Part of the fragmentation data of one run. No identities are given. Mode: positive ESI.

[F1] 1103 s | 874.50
strong (>30%): 776.576 861.500 862.494
medium (5-30%): 560.482 584.500 602.457 777.560 797.482 856.551 863.493

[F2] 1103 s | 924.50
strong (>30%): 660.447 826.273 904.566 905.475 905.526 906.525 907.304 908.276 918.579 922.028

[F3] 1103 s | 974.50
strong (>30%): 950.569 951.521 952.277 953.569 955.465 959.406 960.158 962.173 963.543 967.486

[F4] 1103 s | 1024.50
strong (>30%): 926.231 1004.396 1006.156 1007.433 1008.570 1010.516 1016.492 1017.625 1018.605 1021.557

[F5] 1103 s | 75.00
strong (>30%): 59.049
medium (5-30%): 53.001 53.035 58.028 60.049 60.082 61.033 67.052 69.044 70.064

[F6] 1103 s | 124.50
strong (>30%): 58.064 59.048 118.085
medium (5-30%): 59.071 65.038 72.079 73.063 114.087 121.030 122.095

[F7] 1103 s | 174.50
strong (>30%): 135.041 149.023 158.152
medium (5-30%): 73.063 89.060 135.098 157.093 162.113 163.119 171.143

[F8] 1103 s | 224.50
strong (>30%): 149.024 205.160 207.163 220.181
medium (5-30%): 131.087 145.100 159.070 206.164 208.174 217.110

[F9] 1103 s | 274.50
strong (>30%): 149.023
medium (5-30%): 57.071 150.027 205.087 256.300
weak (<5%): 121.028 201.046 251.202 270.282 270.316

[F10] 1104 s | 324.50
strong (>30%): 147.081 151.099 291.251 304.301
medium (5-30%): 89.060 133.089 292.257 305.303 313.239 317.212

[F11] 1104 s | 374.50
strong (>30%): 149.024 335.282 357.269 365.141
medium (5-30%): 133.088 163.076 195.126 336.281 355.073 365.268

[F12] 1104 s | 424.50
strong (>30%): 401.285 417.261
medium (5-30%): 133.087 279.234 403.303 407.277 415.279 418.268 419.262 421.264

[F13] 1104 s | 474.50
strong (>30%): 341.017 445.118 461.288 463.332 465.349 467.356
medium (5-30%): 429.085 451.296 459.294 462.290

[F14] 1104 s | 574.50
strong (>30%): 227.202 512.419 539.374 555.332 556.420 560.313 561.321 563.336 571.343 572.370

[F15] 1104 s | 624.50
strong (>30%): 355.069 556.438 610.185 611.179 612.177 616.169 620.431 621.363
medium (5-30%): 557.440 600.462

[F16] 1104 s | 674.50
strong (>30%): 664.464 665.467
medium (5-30%): 133.086 577.376 583.443 600.471 601.476 647.439 648.447 666.467

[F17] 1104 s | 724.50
strong (>30%): 708.494 709.496
medium (5-30%): 277.219 621.400 644.497 645.505 691.462 692.464 709.410 710.497

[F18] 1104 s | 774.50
strong (>30%): 752.515 753.513
medium (5-30%): 277.215 688.515 689.536 735.483 753.437 754.517 758.221 759.231

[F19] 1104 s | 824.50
strong (>30%): 817.471 818.466
medium (5-30%): 732.553 753.472 808.505 811.512 812.496 819.474 820.464 822.550

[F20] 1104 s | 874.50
strong (>30%): 776.578 853.422 861.476 862.500 863.489 869.487
medium (5-30%): 682.389 819.009 858.538 872.406

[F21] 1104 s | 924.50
strong (>30%): 808.290 903.902 905.508 906.519 907.253 907.554 908.270 916.432 919.451 922.017

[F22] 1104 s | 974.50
strong (>30%): 920.138 950.558 953.538 958.528 959.496 960.193 962.169 964.132 964.633 972.573

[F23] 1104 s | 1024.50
strong (>30%): 545.189 762.343 1006.582 1006.775 1007.496 1009.572 1010.777 1011.419 1013.774 1019.446

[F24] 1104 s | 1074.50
strong (>30%): 964.133 1051.645 1056.508 1057.284 1063.824 1066.078
medium (5-30%): 112.896 1060.565 1061.514 1062.373

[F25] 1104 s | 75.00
strong (>30%): 59.049
medium (5-30%): 53.002 53.039 60.041 61.036 69.045 72.079
weak (<5%): 58.064 60.059 60.079

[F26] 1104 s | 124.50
strong (>30%): 58.066 59.050 118.087
medium (5-30%): 59.072 65.039 73.065 91.056 107.073 108.081 121.033

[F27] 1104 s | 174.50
strong (>30%): 135.045 149.024 158.154
medium (5-30%): 59.050 73.065 105.071 107.052 121.092 135.102 158.100

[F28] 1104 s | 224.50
strong (>30%): 149.024 205.160 220.185
medium (5-30%): 77.038 159.067 177.054 207.173 214.090 217.107 219.178

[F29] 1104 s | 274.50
strong (>30%): 149.022
medium (5-30%): 150.025 205.084 256.298 270.312
weak (<5%): 57.069 121.028 121.097 135.117 201.046

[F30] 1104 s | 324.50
strong (>30%): 89.059 91.053 112.894 147.079 151.095 291.252 304.299
medium (5-30%): 133.086 277.220 292.253

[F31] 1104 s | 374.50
strong (>30%): 133.087 149.023 335.279
medium (5-30%): 89.060 163.077 195.121 336.287 355.225 357.263 365.275

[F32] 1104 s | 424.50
strong (>30%): 279.233 417.262
medium (5-30%): 133.086 401.291 403.299 405.298 407.275 409.292 411.295 418.266

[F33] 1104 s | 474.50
strong (>30%): 341.018 429.091 445.118 461.293 462.293 465.363 467.358
medium (5-30%): 446.124 463.342 467.279

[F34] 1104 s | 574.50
strong (>30%): 227.200 512.420 539.395 555.327 556.427 557.378 560.309 563.333 571.347 572.361

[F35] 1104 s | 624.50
strong (>30%): 355.069 556.439 610.186 611.185 612.180 620.438 621.369
medium (5-30%): 227.199 600.467 616.177

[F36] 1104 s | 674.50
strong (>30%): 664.465 665.466
medium (5-30%): 133.086 429.090 600.469 601.474 647.438 666.468
weak (<5%): 577.369 666.390

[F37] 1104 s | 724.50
strong (>30%): 708.487 709.498
medium (5-30%): 621.400 644.494 691.464 692.457 709.409 710.488
weak (<5%): 133.087 645.512

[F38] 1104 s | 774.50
strong (>30%): 752.513 753.511
medium (5-30%): 277.213 688.507 689.523 709.441 735.489 754.523 758.220 759.217

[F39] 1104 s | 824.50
strong (>30%): 732.552 812.513 817.475 818.480
medium (5-30%): 733.552 811.388 811.519 816.465 819.463 820.571

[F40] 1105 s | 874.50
strong (>30%): 861.499 862.507
medium (5-30%): 776.582 857.561 863.502 864.502 866.464 867.491 868.467 872.517

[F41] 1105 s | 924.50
strong (>30%): 692.370 694.381 752.336 904.923 905.523 906.545 919.572 920.486 921.017 922.033

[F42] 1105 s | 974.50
strong (>30%): 953.585 954.165 957.068 960.487 962.130 962.580 964.014 966.686 970.525 972.625

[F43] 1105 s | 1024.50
strong (>30%): 960.165 1004.924 1005.446 1006.634 1009.620 1011.455 1013.465 1016.426 1016.616 1021.683

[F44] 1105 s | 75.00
strong (>30%): 59.048
medium (5-30%): 53.000 53.037 60.046 61.028 65.038 69.043 70.063
weak (<5%): 51.022 60.085

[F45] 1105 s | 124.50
strong (>30%): 58.065 118.087
medium (5-30%): 59.050 59.073 65.039 72.082 73.065 91.055 93.056 119.086

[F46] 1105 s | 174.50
strong (>30%): 135.044 149.022 158.095 158.154
medium (5-30%): 59.049 73.065 102.091 157.094 162.115 163.124

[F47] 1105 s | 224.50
strong (>30%): 149.023 159.066 205.157 220.182
medium (5-30%): 91.053 95.084 119.084 129.068 145.101 217.109

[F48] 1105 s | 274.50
strong (>30%): 149.024
medium (5-30%): 150.028 205.085 256.302
weak (<5%): 57.070 107.077 121.029 253.218 270.286 270.318

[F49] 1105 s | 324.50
strong (>30%): 89.059 147.081 151.095 291.251 304.299
medium (5-30%): 91.054 112.895 133.095 305.307 317.204

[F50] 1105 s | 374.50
strong (>30%): 133.087 149.024 163.076 195.124 335.282
medium (5-30%): 89.060 336.286 355.230 357.273 365.287

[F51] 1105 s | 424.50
strong (>30%): 279.229 417.258
medium (5-30%): 133.086 391.293 401.291 402.302 407.275 411.304 418.269 419.276

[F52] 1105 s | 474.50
strong (>30%): 341.021 429.088 445.119 461.286 462.291 465.354 467.276 467.365
medium (5-30%): 279.231 443.326

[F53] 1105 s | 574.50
strong (>30%): 512.416 539.383 555.344 556.429 560.306 561.318 563.339 565.342 571.339 572.349

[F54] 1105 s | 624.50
strong (>30%): 355.072 610.189 611.184 612.182 620.441 621.437
medium (5-30%): 556.447 603.414 616.180 622.445

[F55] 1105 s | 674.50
strong (>30%): 664.462 665.467
medium (5-30%): 429.087 577.375 600.469 601.474 647.431 648.433 666.395 666.461

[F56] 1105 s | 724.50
strong (>30%): 708.489 709.495
medium (5-30%): 621.399 644.498 645.506 691.457 692.471 709.406 710.498
weak (<5%): 711.496

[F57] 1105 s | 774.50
strong (>30%): 752.515 753.513
medium (5-30%): 688.520 735.485 736.484 753.437 754.517 758.232 759.210 760.216

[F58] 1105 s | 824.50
strong (>30%): 732.552 817.475 818.480
medium (5-30%): 733.565 800.543 808.570 811.525 812.511 813.535 819.482

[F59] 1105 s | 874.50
strong (>30%): 861.495 862.505 871.392
medium (5-30%): 776.573 797.506 854.535 860.478 863.498 863.574 872.433

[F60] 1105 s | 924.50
strong (>30%): 905.514 905.555 906.234 906.500 906.579 907.453 909.266 917.449 921.474 922.021

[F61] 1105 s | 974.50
strong (>30%): 336.686 692.367 696.369 886.278 952.129 955.522 958.589 962.121 972.643 974.500

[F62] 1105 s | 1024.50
strong (>30%): 974.161 1000.648 1002.605 1003.563 1010.934 1011.447 1011.547 1013.574 1019.607 1020.607

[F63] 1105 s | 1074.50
strong (>30%): 910.251 1052.430 1052.655 1057.582 1059.645 1060.711 1062.607 1064.602 1069.573 1072.622

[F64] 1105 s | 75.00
strong (>30%): 59.051
medium (5-30%): 53.002 53.040 60.052 61.034 69.045 70.065
weak (<5%): 54.008 56.050 72.081

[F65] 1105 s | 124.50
strong (>30%): 58.065 59.049 118.087
medium (5-30%): 59.072 65.038 73.064 77.038 114.093 115.057 122.095

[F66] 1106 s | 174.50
strong (>30%): 135.044 149.022 158.152
medium (5-30%): 93.067 117.064 121.027 133.063 158.099 162.114 163.037

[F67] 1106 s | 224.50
strong (>30%): 149.022 205.158 220.181
medium (5-30%): 57.069 111.042 129.069 159.066 206.162 219.174 222.111

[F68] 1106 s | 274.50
strong (>30%): 149.024
medium (5-30%): 150.027 205.086 256.300
weak (<5%): 57.069 95.084 121.028 133.102 201.046 270.316

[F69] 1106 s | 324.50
strong (>30%): 147.082 151.098 291.254 304.301 313.239 317.213
medium (5-30%): 89.061 112.895 309.245 317.117

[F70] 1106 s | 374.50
strong (>30%): 133.088 149.025 335.282
medium (5-30%): 89.061 195.123 239.150 336.285 355.227 357.274 363.252

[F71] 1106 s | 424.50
strong (>30%): 279.232 401.291 407.278 411.291 417.261 418.269
medium (5-30%): 133.088 393.300 409.294 419.264

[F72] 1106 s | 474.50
strong (>30%): 341.017 429.088 445.118 461.289 463.341 465.351 467.277 467.357
medium (5-30%): 279.233 446.117

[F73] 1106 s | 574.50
strong (>30%): 227.201 512.425 539.373 555.349 556.415 560.312 561.334 563.336 571.343 572.367

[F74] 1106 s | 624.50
strong (>30%): 610.182 620.438 621.443
medium (5-30%): 355.068 600.452 603.411 611.188 612.185 616.176 622.440

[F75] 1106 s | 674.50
strong (>30%): 664.467 665.466
medium (5-30%): 133.085 277.213 429.093 600.468 601.468 647.436 648.435 666.466

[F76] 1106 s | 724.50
strong (>30%): 708.494 709.496
medium (5-30%): 644.499 691.468 709.410 710.490 711.489 713.444
weak (<5%): 692.475 701.374

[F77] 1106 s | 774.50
strong (>30%): 752.519 753.515
medium (5-30%): 688.520 689.514 735.486 754.506 758.221 759.228 760.225 766.484

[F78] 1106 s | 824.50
strong (>30%): 811.525 817.468 818.473
medium (5-30%): 732.546 733.552 753.479 812.526 816.498 819.453 822.486

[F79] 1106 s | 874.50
strong (>30%): 776.571 777.591 861.508 862.497
medium (5-30%): 850.565 851.467 852.568 852.993 869.500 872.513

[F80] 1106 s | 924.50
strong (>30%): 676.396 766.299 812.282 905.531 906.259 908.255 912.230 914.579 921.469 922.017

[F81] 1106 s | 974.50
strong (>30%): 692.371 850.285 954.148 957.230 958.161 959.534 960.182 962.625 963.453 968.513

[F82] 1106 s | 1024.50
strong (>30%): 607.209 1004.593 1011.453 1011.549 1012.542 1013.449 1016.499 1017.397 1017.646 1020.145

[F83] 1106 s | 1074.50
strong (>30%): 1052.449 1055.278 1056.238 1061.287 1063.447 1065.508 1068.112 1070.565 1072.557 1072.797

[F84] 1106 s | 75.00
strong (>30%): 59.049
medium (5-30%): 53.002 60.045 61.036 69.045 70.064 72.078 73.062
weak (<5%): 56.051 60.079

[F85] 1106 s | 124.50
strong (>30%): 58.065 59.049 65.039 73.064 118.087 121.029 122.096
medium (5-30%): 59.072 72.081 91.054

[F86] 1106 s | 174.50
strong (>30%): 149.023 158.152
medium (5-30%): 73.064 89.059 130.073 135.042 135.103 158.097 162.109 163.120

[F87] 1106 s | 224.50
strong (>30%): 149.023 159.065 205.159 206.162 217.107 220.185
medium (5-30%): 91.053 177.056 179.107 219.173

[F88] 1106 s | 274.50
strong (>30%): 149.025
medium (5-30%): 150.027 205.088 256.302 270.318
weak (<5%): 57.070 121.030 221.120 247.229 270.283

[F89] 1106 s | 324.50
strong (>30%): 147.081 151.097 291.249 304.299 317.206
medium (5-30%): 112.895 133.091 303.236 317.116 321.255

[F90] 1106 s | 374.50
strong (>30%): 133.086 149.023 335.281 336.282
medium (5-30%): 89.061 163.077 195.123 239.148 355.073 355.229

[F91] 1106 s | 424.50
strong (>30%): 279.231 407.273 417.262
medium (5-30%): 133.087 391.278 401.192 408.285 409.298 411.297 418.264

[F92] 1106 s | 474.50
strong (>30%): 279.233 341.021 429.093 445.125 461.290 465.356 467.281 467.360
medium (5-30%): 445.335 463.340

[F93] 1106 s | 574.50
strong (>30%): 539.392 555.341 556.421 560.309 561.328 563.336 565.354 571.342 572.360
medium (5-30%): 227.200

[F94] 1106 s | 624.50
strong (>30%): 610.184 620.438 621.439
medium (5-30%): 227.199 355.070 556.439 603.408 611.188 612.184 622.446

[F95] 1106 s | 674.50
strong (>30%): 664.462 665.466
medium (5-30%): 133.086 277.218 600.465 647.437 648.448 663.404 666.459
weak (<5%): 577.367

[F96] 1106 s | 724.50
strong (>30%): 708.490 709.495
medium (5-30%): 133.087 277.217 621.405 644.499 645.497 691.466 692.469 710.499

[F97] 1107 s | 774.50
strong (>30%): 752.517 753.514
medium (5-30%): 688.530 735.486 753.422 754.513 755.525 758.222 759.219 760.241

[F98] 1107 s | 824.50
strong (>30%): 811.526 817.473 818.476 819.467
medium (5-30%): 732.558 804.573 805.454 812.530 820.478 824.500

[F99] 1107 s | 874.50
strong (>30%): 776.563 792.335 855.464 861.493 862.490 865.521 868.592 871.398
medium (5-30%): 857.641 871.075

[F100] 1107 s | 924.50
strong (>30%): 692.393 796.349 905.538 906.252 906.531 908.491 910.499 915.432 916.526 922.019

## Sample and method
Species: Homo sapiens
Acquired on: TripleTOF 5600+
Run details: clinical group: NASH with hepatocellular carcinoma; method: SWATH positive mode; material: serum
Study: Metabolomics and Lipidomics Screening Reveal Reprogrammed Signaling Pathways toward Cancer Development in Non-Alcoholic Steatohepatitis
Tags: NASH, HCC, Cancer, Metabolomics
MassIVE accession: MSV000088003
